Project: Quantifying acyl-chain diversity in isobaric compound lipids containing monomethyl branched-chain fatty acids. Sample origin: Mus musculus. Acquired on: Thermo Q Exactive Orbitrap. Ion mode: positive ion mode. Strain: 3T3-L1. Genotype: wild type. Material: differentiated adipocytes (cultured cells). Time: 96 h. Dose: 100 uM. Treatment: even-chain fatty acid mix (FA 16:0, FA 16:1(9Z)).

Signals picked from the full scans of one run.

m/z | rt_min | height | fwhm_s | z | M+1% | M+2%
676.4902 | 18.98 | 3.4e6 | 7 | 1 | 42 | 9
792.5485 | 18.98 | 4.8e5 | 8 | 1 | 61 | -
339.2886 | 18.99 | 2.3e6 | 10 | 1 | 23 | 3
844.5244 | 18.99 | 4.9e5 | 6 | 1 | 46 | 34
685.6229 | 18.99 | 4.6e5 | 7 | 1 | 57 | 18
601.5183 | 18.99 | 3.8e5 | 17 | - | - | -
778.5345 | 19.01 | 2.1e6 | 7 | 1 | 46 | -
726.5064 | 19.01 | 1.8e6 | 7 | 1 | 49 | -
691.5738 | 19.01 | 1.3e6 | 6 | 1 | 47 | 12
854.5651 | 19.01 | 9.6e5 | 7 | 1 | 58 | 16
696.4956 | 19.01 | 5.9e5 | 7 | 1 | 49 | -
759.5621 | 19.01 | 5.2e5 | 7 | 1 | 16 | -
804.5495 | 19.03 | 1.9e6 | 6 | 1 | 41 | -
724.4876 | 19.03 | 1.3e6 | 6 | 1 | 45 | -
625.5178 | 19.05 | 1.6e6 | 7 | 1 | 50 | 12
744.4936 | 19.05 | 4.5e5 | 5 | 1 | 54 | -
728.5186 | 19.06 | 4.2e6 | 5 | 1 | 40 | -
786.5398 | 19.06 | 6.7e5 | 5 | 1 | 53 | -
884.6063 | 19.06 | 4.2e5 | 5 | 1 | 58 | -
776.5806 | 19.06 | 4.0e5 | 9 | 1 | 51 | -
885.5479 | 19.06 | 3.9e5 | 8 | 1 | 57 | -
752.5213 | 19.08 | 3.3e6 | 7 | 1 | 45 | -
672.4953 | 19.08 | 7.2e5 | 7 | 1 | 53 | -
522.5965 | 19.08 | 6.7e5 | 10 | 1 | 45 | -
1413.0692 | 19.08 | 5.3e5 | 4 | 1 | 59 | -
1409.1007 | 19.09 | 2.7e6 | 4 | 1 | 91 | 44
722.5104 | 19.09 | 2.0e6 | 7 | 1 | 50 | -
862.6234 | 19.09 | 1.9e6 | 6 | 1 | 48 | 12
1485.1347 | 19.09 | 6.5e5 | 10 | - | - | -
790.5728 | 19.11 | 3.3e6 | 7 | 1 | 60 | -
1438.0760 | 19.11 | 1.4e6 | 4 | 1 | 85 | 49
721.5841 | 19.11 | 9.3e5 | 6 | 1 | 40 | -
1428.1232 | 19.11 | 9.0e5 | 4 | 1 | 89 | 66
589.5179 | 19.11 | 6.7e5 | 8 | 1 | 37 | -
1497.1190 | 19.11 | 6.0e5 | 4 | 1 | 97 | -
844.6130 | 19.11 | 4.1e5 | 4 | 1 | 47 | -
520.5079 | 19.11 | 4.0e5 | 9 | 1 | 40 | -
742.5322 | 19.11 | 3.8e5 | 6 | - | - | -
1457.1011 | 19.14 | 8.9e5 | 4 | 1 | 84 | 65
890.5751 | 19.14 | 6.0e5 | 6 | 1 | 65 | -
873.5465 | 19.14 | 6.0e5 | 6 | 1 | 73 | -
613.5175 | 19.15 | 2.9e6 | 7 | 1 | 44 | 10
1461.1368 | 19.15 | 1.6e6 | 6 | 1 | 98 | 46
820.5841 | 19.15 | 6.5e5 | 15 | - | - | -
1527.1170 | 19.15 | 5.2e5 | 3 | - | - | -
698.5562 | 19.16 | 9.7e5 | 4 | - | - | -
1486.0737 | 19.18 | 1.1e6 | 6 | 1 | 95 | 51
554.4764 | 19.18 | 9.3e5 | 6 | - | - | -
1512.0937 | 19.18 | 8.0e5 | 8 | - | - | -
245.0810 | 19.18 | 6.6e5 | 6 | - | - | -
702.5414 | 19.19 | 1.9e6 | 6 | - | - | -
570.5460 | 19.19 | 9.6e5 | 5 | 1 | 31 | -
563.5020 | 19.19 | 5.4e5 | 10 | - | - | -
738.6450 | 19.21 | 2.3e6 | 9 | 1 | 48 | 19
752.5572 | 19.21 | 1.7e6 | 7 | 1 | 48 | 26
1182.7550 | 19.21 | 4.1e5 | 7 | - | - | -
1513.0990 | 19.22 | 7.2e5 | 8 | - | - | -
1496.0660 | 19.24 | 1.4e6 | 6 | 1 | 94 | 53
734.5127 | 19.25 | 3.1e6 | 5 | 1 | 47 | -
766.5719 | 19.25 | 2.1e6 | 5 | 1 | 48 | -
728.5222 | 19.25 | 1.0e6 | 8 | 1 | 63 | -
1564.1281 | 19.25 | 9.7e5 | 5 | 1 | 105 | -
623.5024 | 19.25 | 5.3e5 | 6 | - | - | -
1566.1427 | 19.27 | 2.3e6 | 4 | 1 | 91 | 40
792.5873 | 19.27 | 2.1e6 | 5 | 1 | 44 | -
1522.0814 | 19.27 | 1.3e6 | 6 | 1 | 124 | 45
778.5732 | 19.27 | 9.8e5 | 9 | 1 | 50 | -
1590.1437 | 19.27 | 8.7e5 | 4 | 1 | 85 | 54
728.5588 | 19.27 | 5.8e5 | 15 | - | - | -
678.5413 | 19.27 | 5.3e5 | 6 | - | - | -
1546.0786 | 19.27 | 4.5e5 | 4 | 1 | 123 | -
1544.0618 | 19.27 | 4.2e5 | 5 | - | - | -
804.5502 | 19.28 | 2.3e6 | 7 | 1 | 43 | -
714.5058 | 19.28 | 1.8e6 | 7 | 1 | 40 | -
786.5026 | 19.29 | 7.9e5 | 6 | 1 | 45 | -
830.5656 | 19.31 | 1.4e6 | 7 | 1 | 67 | -
751.5717 | 19.31 | 9.8e5 | 6 | 1 | 39 | -
766.5958 | 19.31 | 8.4e5 | 6 | - | - | -
812.5176 | 19.31 | 5.1e5 | 6 | 1 | 64 | -
760.5294 | 19.31 | 5.1e5 | 4 | 1 | 65 | -
429.2395 | 19.32 | 4.8e5 | 19 | 1 | 33 | -
704.5543 | 19.34 | 2.4e6 | 6 | 1 | 44 | 13
601.5182 | 19.35 | 2.5e6 | 9 | 1 | 44 | -
413.2654 | 19.35 | 2.4e6 | 19 | - | - | -
1454.0506 | 19.35 | 5.5e5 | 5 | 1 | 80 | 25
887.5633 | 19.35 | 4.5e5 | 7 | - | - | -
518.4924 | 19.37 | 2.1e6 | 7 | 1 | 39 | -
754.5735 | 19.37 | 1.5e6 | 8 | 1 | 40 | 10
744.4931 | 19.38 | 1.6e6 | 6 | 1 | 53 | 16
536.5031 | 19.38 | 1.3e6 | 6 | 1 | 32 | -
1480.0681 | 19.38 | 9.0e5 | 5 | 1 | 93 | 47
861.5471 | 19.38 | 4.4e5 | 9 | 1 | 52 | -
422.3256 | 19.38 | 4.0e5 | 19 | 1 | 33 | -
627.5337 | 19.40 | 2.2e6 | 8 | 1 | 37 | 9
806.5660 | 19.40 | 1.6e6 | 7 | 1 | 49 | -
780.5887 | 19.40 | 1.5e6 | 6 | 1 | 48 | -
465.3761 | 19.40 | 1.2e6 | 21 | - | - | -
770.5097 | 19.40 | 9.7e5 | 8 | 1 | 56 | 18
1506.0824 | 19.40 | 6.1e5 | 5 | 1 | 82 | 43
850.7835 | 19.40 | 5.5e5 | 4 | 1 | 63 | -
